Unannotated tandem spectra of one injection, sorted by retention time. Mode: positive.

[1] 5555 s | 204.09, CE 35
- >50%: 113.966 167.990
- 10-50%: 95.947 125.878 137.958 144.061 156.019 186.085
- <10%: 127.060 150.002

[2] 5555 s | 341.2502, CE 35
- >50%: 325.214
- <10%: 123.044 249.123 301.232 307.096 326.118

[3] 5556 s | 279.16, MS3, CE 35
- >50%: 203.269 221.249 237.260 261.321
- 10-50%: 96.962 169.014 182.838 197.028 219.135 235.379
- <10%: 93.015 94.924 108.946 111.013 137.151 151.239 153.039 155.023 161.213 174.821 177.081 187.071 207.184 209.094 222.679 236.600 243.308 249.214

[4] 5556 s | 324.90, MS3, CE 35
- >50%: 140.563
- 10-50%: 270.596 291.653

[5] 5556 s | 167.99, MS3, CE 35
- >50%: 109.866 127.060 137.965 150.007
- 10-50%: 125.965

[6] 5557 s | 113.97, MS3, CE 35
- >50%: 95.978

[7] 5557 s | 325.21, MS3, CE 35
- >50%: 247.666 248.521 249.409 263.102 307.495
- 10-50%: 102.981 121.241 185.128 246.997 281.525

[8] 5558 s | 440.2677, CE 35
- >50%: 155.021 163.125 262.191 277.151 386.930 422.203
- 10-50%: 165.071 167.109 170.071 193.157 225.233 235.284 241.271 247.103 249.018 255.080 268.273 309.340 315.319 316.107 324.244 339.311 350.380 355.957 368.863 388.770 394.212 409.262

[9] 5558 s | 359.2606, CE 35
- >50%: 341.281
- 10-50%: 265.312
- <10%: 323.285

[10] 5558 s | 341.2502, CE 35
- >50%: 323.250
- <10%: 121.065 173.065 247.312

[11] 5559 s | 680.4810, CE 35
- >50%: 669.533
- 10-50%: 613.535

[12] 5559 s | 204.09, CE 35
- >50%: 114.017 167.980
- 10-50%: 95.936 125.897 138.027 144.060 149.962 156.064 185.999

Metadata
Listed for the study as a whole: food metagenome, blank sample
Instrument: LTQ-FT (Thermo Fisher Scientific)
Sample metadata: food: Honey; organism: food metagenome
Dataset: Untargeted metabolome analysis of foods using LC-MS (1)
